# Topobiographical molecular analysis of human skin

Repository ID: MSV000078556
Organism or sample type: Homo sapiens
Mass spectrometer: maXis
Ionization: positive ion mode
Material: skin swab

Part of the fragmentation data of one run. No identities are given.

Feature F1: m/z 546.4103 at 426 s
S (25-100%) at m/z 534.882, 535.387, 537.359, 543.398, 543.898, 544.400.
M (5-25%) at m/z 124.078, 133.085, 177.113, 439.242, 535.886, 537.862, 543.979, 544.901.

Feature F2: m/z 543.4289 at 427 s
S (25-100%) at m/z 133.086, 534.883, 535.382.
M (5-25%) at m/z 177.117, 221.138, 245.147, 289.198, 378.216, 415.823, 436.772, 535.891, 537.363, 537.866, 540.448.

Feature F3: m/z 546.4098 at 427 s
S (25-100%) at m/z 133.086, 534.890, 535.384, 537.360, 537.863, 543.399, 543.897, 544.405, 544.896.
M (5-25%) at m/z 102.069, 131.068, 177.112, 243.147, 535.889.

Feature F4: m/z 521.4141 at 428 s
S (25-100%) at m/z 512.871, 513.375.
M (5-25%) at m/z 133.084, 177.111, 221.137, 414.763, 513.878, 515.350, 515.848.
W (0-5%) at m/z 295.690, 371.794, 472.828, 514.378, 514.873.

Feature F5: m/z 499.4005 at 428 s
S (25-100%) at m/z 490.859, 491.360.
M (5-25%) at m/z 133.085, 177.089, 177.112, 232.130, 289.163, 298.186, 377.219, 392.743, 482.345, 491.862, 493.334, 493.835.

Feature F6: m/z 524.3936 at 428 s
S (25-100%) at m/z 133.086, 512.871, 513.375, 515.350, 515.851, 521.385, 521.888, 522.388, 522.889.
M (5-25%) at m/z 177.109, 349.775, 414.764, 417.242, 513.873.

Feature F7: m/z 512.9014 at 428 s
S (25-100%) at m/z 227.200, 510.401.
M (5-25%) at m/z 133.085, 154.041, 228.202, 234.872, 243.146, 260.179, 261.111, 307.265, 415.758, 501.320, 507.336, 510.338.

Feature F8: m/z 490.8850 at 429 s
S (25-100%) at m/z 133.085, 177.114, 221.137, 227.198, 276.163, 307.261, 327.765, 329.305, 350.267, 384.236, 384.740, 483.845, 487.815, 488.320.

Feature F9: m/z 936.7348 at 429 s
S (25-100%) at m/z 120.093, 161.118, 221.060, 347.316, 540.304, 726.111, 750.006, 836.633, 839.578, 840.574, 919.658, 920.646, 921.661, 922.007.

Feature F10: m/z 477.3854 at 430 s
S (25-100%) at m/z 468.845, 469.346, 471.325.
M (5-25%) at m/z 133.085, 177.111, 362.222, 370.737, 373.214, 469.845, 470.349, 471.826.
W (0-5%) at m/z 210.115, 221.137, 472.327.

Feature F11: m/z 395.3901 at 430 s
S (25-100%) at m/z 98.104, 105.069, 107.083, 133.100, 137.132, 147.115, 151.153, 159.114, 219.031, 255.214, 269.222, 289.283, 301.292, 329.322.

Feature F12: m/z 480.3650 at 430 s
S (25-100%) at m/z 133.086, 468.847, 469.346, 469.849, 471.324, 471.825, 472.324, 477.359, 477.860.
M (5-25%) at m/z 177.113, 362.228, 373.212, 472.826, 478.361.

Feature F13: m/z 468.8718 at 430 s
S (25-100%) at m/z 227.199, 362.223, 466.374.
M (5-25%) at m/z 133.089, 178.114, 221.141, 228.202, 285.280, 327.758, 362.720, 373.210, 427.207, 437.238, 460.336.

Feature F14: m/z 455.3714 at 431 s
S (25-100%) at m/z 446.832, 447.333, 449.309, 449.812.
M (5-25%) at m/z 254.147, 265.163, 340.209, 348.721, 351.202, 438.322, 447.837, 448.340.
W (0-5%) at m/z 133.087, 351.701.

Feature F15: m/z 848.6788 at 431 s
S (25-100%) at m/z 131.074, 133.090, 134.094, 177.113, 205.143, 223.135, 280.235, 353.216, 442.283, 476.764, 496.282, 751.518, 831.603, 845.542.

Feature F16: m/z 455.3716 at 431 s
S (25-100%) at m/z 446.833, 447.333, 449.308, 449.811.
M (5-25%) at m/z 133.087, 199.128, 210.117, 254.141, 340.210, 348.722, 351.200, 447.833, 450.312, 453.319.

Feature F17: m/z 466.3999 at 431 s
S (25-100%) at m/z 227.201.
M (5-25%) at m/z 161.114, 221.143, 227.113, 228.202, 229.203, 340.212, 359.190, 427.208, 449.343.
W (0-5%) at m/z 133.085, 155.101, 243.153, 292.069.

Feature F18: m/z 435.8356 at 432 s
S (25-100%) at m/z 329.190, 424.820, 425.323, 427.297, 427.801, 428.295.
M (5-25%) at m/z 210.118, 318.192, 318.693, 326.710, 329.687, 340.209, 425.819, 428.805.

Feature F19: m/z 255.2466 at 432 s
S (25-100%) at m/z 95.085, 109.100, 111.116, 121.101, 123.117, 125.094, 135.116, 139.112, 149.131, 153.128, 163.148, 167.142, 219.211, 237.220.

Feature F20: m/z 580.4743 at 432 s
S (25-100%) at m/z 281.246, 563.415.
M (5-25%) at m/z 121.102, 133.086, 135.113, 177.108, 183.983, 213.186, 237.224, 282.252, 335.218, 540.391, 564.422, 565.411.

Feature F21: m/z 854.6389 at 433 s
S (25-100%) at m/z 138.087, 142.090, 227.207, 242.254, 271.992, 296.192, 300.065, 310.162, 343.193, 368.226, 562.380, 850.642, 851.645, 852.632.

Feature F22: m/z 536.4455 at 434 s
S (25-100%) at m/z 281.248, 282.250, 519.390.
M (5-25%) at m/z 219.210, 265.161, 283.257, 520.395.
W (0-5%) at m/z 115.113, 135.116, 166.131, 213.187, 282.294, 329.199, 368.218.

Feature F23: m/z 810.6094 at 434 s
S (25-100%) at m/z 108.086, 806.615, 807.626, 808.591.
M (5-25%) at m/z 117.071, 203.138, 254.959, 469.107, 643.716, 695.912, 696.867, 799.478, 807.028, 808.523.

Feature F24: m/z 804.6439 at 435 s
S (25-100%) at m/z 787.578.
M (5-25%) at m/z 117.090, 132.073, 133.089, 177.112, 186.085, 221.137, 233.075, 295.179, 348.142, 370.388, 375.194, 733.943, 788.573.

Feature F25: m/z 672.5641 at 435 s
S (25-100%) at m/z 120.045, 133.085, 202.176, 214.153, 243.143, 265.166, 329.295, 353.209, 403.801, 459.279, 460.283, 548.263, 655.501, 656.505.

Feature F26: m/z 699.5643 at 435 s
S (25-100%) at m/z 133.086, 134.089, 175.098, 177.112, 221.138, 265.165, 269.245, 285.282, 286.282, 309.193, 329.307, 503.301, 611.470, 655.504.

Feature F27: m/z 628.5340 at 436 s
S (25-100%) at m/z 133.086, 177.113, 221.138, 253.200, 283.265, 309.194, 415.256, 416.261, 611.471, 612.474, 626.505.
M (5-25%) at m/z 173.130, 227.233, 515.388.

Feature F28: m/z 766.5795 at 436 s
S (25-100%) at m/z 177.114, 281.184, 284.052, 290.095, 298.172, 317.704, 340.212, 345.288, 397.787, 413.038, 596.386, 700.419, 762.592, 763.580.

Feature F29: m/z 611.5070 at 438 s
S (25-100%) at m/z 133.086, 177.110, 269.246, 595.442.
M (5-25%) at m/z 175.097, 197.229, 221.138, 242.257, 270.252, 285.278, 329.306, 397.242, 415.255, 596.447.

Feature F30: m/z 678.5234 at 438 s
S (25-100%) at m/z 337.106, 365.136, 366.140, 675.527.
M (5-25%) at m/z 133.089, 159.113, 166.082, 177.115, 298.169, 341.012, 385.918, 399.144, 627.440, 641.764.

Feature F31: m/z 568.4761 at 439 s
S (25-100%) at m/z 177.112, 269.246.
M (5-25%) at m/z 133.086, 197.229, 221.138, 265.162, 270.252, 285.277, 309.191, 327.197, 329.306, 371.224, 551.413, 552.417.

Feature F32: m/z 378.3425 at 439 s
S (25-100%) at m/z 204.080, 227.199, 232.074, 250.086.
M (5-25%) at m/z 105.035, 174.989, 177.071, 202.072, 203.073, 205.076, 228.204, 233.079, 251.090, 315.157.

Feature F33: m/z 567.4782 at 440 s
S (25-100%) at m/z 133.085, 177.112, 221.139, 269.249, 270.251, 371.228.
M (5-25%) at m/z 134.089, 265.171, 283.265, 284.272, 285.280, 329.304, 551.413, 565.364.

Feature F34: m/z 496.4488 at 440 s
S (25-100%) at m/z 283.176, 479.392, 480.402.
M (5-25%) at m/z 89.058, 105.073, 133.084, 177.111, 284.181, 285.179, 297.191, 329.307, 414.324, 449.253, 481.400.

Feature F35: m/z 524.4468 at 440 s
S (25-100%) at m/z 269.246.
M (5-25%) at m/z 133.086, 177.114, 178.115, 239.151, 241.252, 270.252, 285.278, 327.201, 329.312, 483.196, 507.391, 508.391, 522.225.

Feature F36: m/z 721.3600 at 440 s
S (25-100%) at m/z 105.035, 221.145, 264.914, 271.193, 296.188, 365.130, 375.206, 377.194, 378.191, 378.250, 383.266, 424.814, 497.873, 520.787.

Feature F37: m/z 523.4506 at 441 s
S (25-100%) at m/z 133.086, 269.248, 283.261, 327.201.
M (5-25%) at m/z 177.113, 221.140, 241.252, 270.250, 283.179, 285.280, 329.309, 479.400, 507.387, 521.222.

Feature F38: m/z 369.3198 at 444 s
S (25-100%) at m/z 135.113, 182.068, 189.118, 367.188.
M (5-25%) at m/z 290.312, 367.148.

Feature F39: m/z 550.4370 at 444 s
S (25-100%) at m/z 133.086, 428.262, 541.891, 542.393, 542.893, 544.371, 544.869, 545.372.
M (5-25%) at m/z 168.110, 221.136, 283.260, 415.758, 531.852, 543.398.

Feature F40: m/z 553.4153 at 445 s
S (25-100%) at m/z 133.087, 541.895, 542.396, 544.375, 550.406, 550.907, 551.412, 551.910.
M (5-25%) at m/z 439.249, 538.452, 542.482, 542.896, 544.883, 545.354.

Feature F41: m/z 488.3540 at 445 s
S (25-100%) at m/z 391.341, 392.347.
M (5-25%) at m/z 177.112, 188.103, 195.122, 199.126, 283.265, 310.229, 371.230, 373.206, 395.313, 408.380, 469.366, 470.279.

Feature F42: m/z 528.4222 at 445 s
S (25-100%) at m/z 133.087, 519.878, 520.381, 520.882, 522.863.
M (5-25%) at m/z 119.084, 149.063, 177.110, 243.148, 299.291, 447.258, 521.386, 522.360, 525.332.

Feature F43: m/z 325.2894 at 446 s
S (25-100%) at m/z 123.079, 135.113, 285.273.
M (5-25%) at m/z 187.111, 311.743.

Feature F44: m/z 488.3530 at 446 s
S (25-100%) at m/z 391.341, 392.344.
M (5-25%) at m/z 117.096, 133.084, 195.121, 254.143, 283.260, 310.278, 313.255, 373.210, 403.346, 408.365, 409.372, 454.343.

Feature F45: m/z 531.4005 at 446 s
S (25-100%) at m/z 519.879, 520.383, 522.357, 528.394, 528.891.
M (5-25%) at m/z 133.085, 177.115, 356.783, 415.262, 515.397, 520.890, 523.358, 529.348, 529.398.

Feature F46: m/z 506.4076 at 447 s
S (25-100%) at m/z 497.868, 498.367, 500.345, 500.844.
M (5-25%) at m/z 133.084, 177.110, 299.295, 392.750, 467.802, 485.813, 489.356, 498.871, 499.373, 501.344.

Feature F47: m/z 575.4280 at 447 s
S (25-100%) at m/z 309.278, 310.280, 566.878, 572.909.
M (5-25%) at m/z 113.061, 121.099, 133.085, 227.197, 311.277, 426.846, 450.259, 531.282, 567.382, 569.355.

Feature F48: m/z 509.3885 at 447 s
S (25-100%) at m/z 133.084, 497.869, 498.368, 498.872, 500.345, 506.379, 506.883, 507.387.
M (5-25%) at m/z 333.191, 395.226, 467.794, 499.363, 500.848, 507.879.

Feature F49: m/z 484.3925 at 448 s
S (25-100%) at m/z 475.852, 476.354, 476.854, 478.331.
M (5-25%) at m/z 133.086, 177.112, 299.291, 362.225, 370.735, 397.201, 477.359, 478.834, 479.331, 482.373.

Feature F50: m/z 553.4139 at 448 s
S (25-100%) at m/z 309.278, 544.870, 545.365.
M (5-25%) at m/z 163.149, 227.199, 304.131, 310.281, 512.346, 518.326, 526.843, 545.876, 547.352, 547.844, 548.350.

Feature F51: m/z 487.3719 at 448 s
S (25-100%) at m/z 133.085, 475.852, 476.354, 476.858, 478.330, 484.366, 484.869.
M (5-25%) at m/z 124.078, 370.738, 373.718, 391.343, 467.852, 478.832, 479.335.

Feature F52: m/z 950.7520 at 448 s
S (25-100%) at m/z 133.088, 219.128, 297.239, 307.109, 491.365, 528.181, 674.396, 696.809, 736.456, 762.263, 845.637, 917.582, 933.662, 934.679.

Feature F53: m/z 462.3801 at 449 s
S (25-100%) at m/z 453.842, 454.342, 456.315, 456.817, 457.319.
M (5-25%) at m/z 102.070, 153.161, 177.114, 295.693, 340.202, 348.724, 351.199, 454.838, 455.350.

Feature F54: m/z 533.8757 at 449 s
S (25-100%) at m/z 309.279, 310.279, 452.394, 457.348, 522.856, 525.839, 531.369, 531.875.
M (5-25%) at m/z 251.242, 425.210, 435.375, 453.400, 525.334, 532.365.

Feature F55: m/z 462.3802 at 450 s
S (25-100%) at m/z 453.841, 454.339, 456.318.
M (5-25%) at m/z 133.084, 188.102, 232.129, 299.292, 348.716, 351.204, 419.227, 454.838, 456.820, 457.325, 459.360.

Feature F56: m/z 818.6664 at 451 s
S (25-100%) at m/z 108.082, 173.096, 230.152, 279.197, 310.204, 338.882, 353.217, 420.910, 457.302, 518.190, 591.864, 722.943, 801.596, 802.597.

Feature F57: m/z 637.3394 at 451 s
S (25-100%) at m/z 147.116, 337.023, 581.244.
M (5-25%) at m/z 119.088, 141.070, 151.016, 163.016, 175.017, 227.048, 338.024, 393.089, 414.056, 525.189, 582.247.

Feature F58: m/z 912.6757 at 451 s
S (25-100%) at m/z 309.279, 310.283.
M (5-25%) at m/z 137.061, 201.125, 237.105, 247.137, 254.191, 274.157, 311.283, 559.280, 643.307, 659.294, 895.609, 909.385.

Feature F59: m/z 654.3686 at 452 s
S (25-100%) at m/z 337.024, 637.306, 638.309.
M (5-25%) at m/z 147.116, 163.013, 338.028, 393.086, 469.120, 525.179, 581.241, 639.315.
W (0-5%) at m/z 175.016, 227.044, 239.047.

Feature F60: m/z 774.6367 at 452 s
S (25-100%) at m/z 98.073, 112.084, 124.080, 140.069, 141.113, 155.981, 222.140, 256.169, 343.325, 505.251, 547.343, 757.561, 758.577, 759.572.

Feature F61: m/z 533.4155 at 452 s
S (25-100%) at m/z 309.278, 310.283, 452.396, 457.352, 524.870, 525.377, 527.348.
M (5-25%) at m/z 129.088, 207.101, 376.103, 441.719, 453.399, 454.398, 525.861.

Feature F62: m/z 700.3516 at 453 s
S (25-100%) at m/z 659.288, 660.288.
M (5-25%) at m/z 100.078, 133.102, 147.115, 177.107, 228.196, 283.261, 348.213, 373.901, 388.241, 638.304, 661.294, 678.307.

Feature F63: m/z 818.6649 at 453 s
S (25-100%) at m/z 177.109, 286.234, 801.604, 802.592, 803.596.
M (5-25%) at m/z 117.096, 175.134, 185.120, 266.177, 300.311, 315.874, 662.284, 797.629, 815.743.

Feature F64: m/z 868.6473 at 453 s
S (25-100%) at m/z 309.279.
M (5-25%) at m/z 111.045, 133.084, 177.107, 177.131, 275.192, 304.262, 310.279, 311.285, 547.285, 591.303, 806.350, 851.568, 852.590.

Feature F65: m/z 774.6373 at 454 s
S (25-100%) at m/z 757.565, 758.574, 759.578.
M (5-25%) at m/z 133.085, 177.113, 212.130, 221.142, 234.148, 265.162, 299.296, 309.200, 327.196, 343.709, 344.322.

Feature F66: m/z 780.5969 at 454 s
S (25-100%) at m/z 133.086, 232.820, 265.157, 279.197, 309.279, 323.867, 763.523, 776.614, 777.603.
M (5-25%) at m/z 179.119, 315.701, 365.130, 496.734, 627.406.

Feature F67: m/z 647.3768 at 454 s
S (25-100%) at m/z 97.063, 142.938, 201.142, 244.158, 269.702, 323.199, 337.100, 405.329, 449.702, 527.392, 528.386, 567.387, 601.431, 628.502.

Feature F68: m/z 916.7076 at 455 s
S (25-100%) at m/z 309.279.
M (5-25%) at m/z 107.084, 227.932, 268.921, 310.283, 321.922, 339.938, 565.964, 677.974, 678.966, 789.992, 829.534, 899.634, 900.640.

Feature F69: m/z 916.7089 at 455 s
S (25-100%) at m/z 309.278, 310.282.
M (5-25%) at m/z 109.097, 133.085, 175.985, 238.960, 341.930, 565.966, 677.975, 789.991, 899.629.
W (0-5%) at m/z 95.089, 322.941, 545.953.

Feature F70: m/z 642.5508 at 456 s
S (25-100%) at m/z 133.086, 371.225, 415.255, 527.393, 625.486.
M (5-25%) at m/z 142.064, 177.113, 202.116, 346.197, 561.379, 567.411, 626.488, 639.409, 639.465.

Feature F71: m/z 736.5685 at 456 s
S (25-100%) at m/z 117.089, 119.084, 126.096, 248.204, 309.280, 310.285, 615.453, 719.495, 733.954.
M (5-25%) at m/z 169.086, 292.218, 311.280, 337.110, 725.506.

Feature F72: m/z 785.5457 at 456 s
S (25-100%) at m/z 217.122, 221.136, 231.146, 260.185, 265.163, 273.203, 300.194, 313.226, 365.134, 503.251, 645.926, 688.436, 696.819, 782.550.

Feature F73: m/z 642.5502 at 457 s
S (25-100%) at m/z 415.253, 625.492, 626.490.
M (5-25%) at m/z 117.089, 133.084, 177.111, 221.139, 265.165, 299.295, 309.192, 327.200, 343.323, 371.228, 627.495.

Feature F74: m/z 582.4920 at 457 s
S (25-100%) at m/z 283.263.
M (5-25%) at m/z 177.111, 284.266, 565.430, 566.427.
W (0-5%) at m/z 119.084, 133.086, 212.246, 285.263, 285.300, 327.288, 371.231, 451.796, 570.517.

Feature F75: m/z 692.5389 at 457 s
S (25-100%) at m/z 133.083, 239.090, 243.129, 309.276, 365.233, 571.420, 572.412, 675.476, 689.545.
M (5-25%) at m/z 274.144, 368.203, 399.816, 518.829, 604.385.

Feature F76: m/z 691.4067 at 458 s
S (25-100%) at m/z 571.416, 590.431, 611.482, 688.549.
M (5-25%) at m/z 239.088, 265.102, 309.284, 324.254, 572.421, 573.439, 591.434, 671.509, 675.470, 676.478.

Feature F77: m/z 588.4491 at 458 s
S (25-100%) at m/z 147.053, 177.153, 231.140, 237.145, 284.310, 285.259, 300.987, 319.187, 438.312, 455.047, 507.238, 543.383, 548.375, 586.320.

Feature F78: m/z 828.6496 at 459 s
S (25-100%) at m/z 173.152, 231.196, 309.279, 310.281.
M (5-25%) at m/z 117.092, 133.087, 174.157, 221.138, 441.359, 573.429, 737.497, 811.576, 812.578, 813.589.

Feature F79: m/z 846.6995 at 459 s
S (25-100%) at m/z 155.100, 173.154, 203.022, 231.194, 232.200, 242.174, 289.240, 295.194, 313.210, 452.257, 575.367, 721.503, 765.523, 829.634.

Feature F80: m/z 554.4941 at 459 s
S (25-100%) at m/z 301.211, 327.199, 537.434, 538.439.
M (5-25%) at m/z 133.087, 177.112, 221.138, 283.174, 328.205, 331.214, 343.318, 450.398, 539.438, 551.393.

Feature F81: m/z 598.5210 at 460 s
S (25-100%) at m/z 371.228, 581.461, 582.462.
M (5-25%) at m/z 133.086, 177.115, 221.141, 243.149, 265.168, 266.168, 299.289, 313.313, 480.801, 592.925, 593.428.

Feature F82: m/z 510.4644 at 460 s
S (25-100%) at m/z 283.177, 493.411.
M (5-25%) at m/z 133.087, 141.167, 156.101, 177.108, 221.138, 222.140, 257.243, 284.177, 332.801, 343.321, 451.356, 494.411.

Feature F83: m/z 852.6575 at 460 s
S (25-100%) at m/z 206.793, 250.826, 447.299, 457.217, 463.265, 594.343, 760.570, 804.584, 848.655, 849.662, 850.059, 850.679.
M (5-25%) at m/z 685.742, 770.441.

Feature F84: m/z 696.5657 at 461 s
S (25-100%) at m/z 309.280, 679.501.
M (5-25%) at m/z 121.099, 135.116, 146.093, 261.080, 269.170, 310.281, 337.102, 354.889, 377.918, 384.279, 680.500, 681.502.

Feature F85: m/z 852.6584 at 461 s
S (25-100%) at m/z 115.072, 159.116, 173.122, 177.110, 257.166, 327.204, 547.435, 611.336, 634.037, 760.581, 775.576, 795.418, 848.655, 849.663.

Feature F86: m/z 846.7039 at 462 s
S (25-100%) at m/z 115.113, 134.091, 173.155, 231.195, 289.237, 808.000, 829.626, 830.628, 831.636.
M (5-25%) at m/z 106.037, 137.106, 291.220, 453.344, 474.869.

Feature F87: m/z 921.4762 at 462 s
S (25-100%) at m/z 177.090, 247.935, 321.926, 545.960, 565.963, 677.974, 789.994.
M (5-25%) at m/z 185.952, 319.940, 341.937, 453.952, 657.974, 675.990, 790.988.

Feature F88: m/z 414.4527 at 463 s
S (25-100%) at m/z 107.069, 175.129, 187.027, 317.307, 396.420, 397.422.
M (5-25%) at m/z 111.116, 117.092, 261.244, 269.248, 318.326, 353.392, 383.714, 411.226.

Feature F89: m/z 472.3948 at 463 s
S (25-100%) at m/z 147.115, 235.967, 286.274, 307.259, 309.098, 339.098, 415.268, 435.202, 453.208, 470.258, 470.508.

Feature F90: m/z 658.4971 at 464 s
S (25-100%) at m/z 153.097, 221.137, 227.200, 244.161, 247.237, 250.159, 293.181, 311.289, 312.294, 317.707, 377.308, 649.965, 655.516, 656.494.

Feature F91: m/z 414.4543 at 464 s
S (25-100%) at m/z 317.305, 396.419, 397.428.
M (5-25%) at m/z 97.101, 107.069, 157.964, 170.101, 187.028, 301.135, 318.309, 378.403, 379.411, 381.304, 412.369.
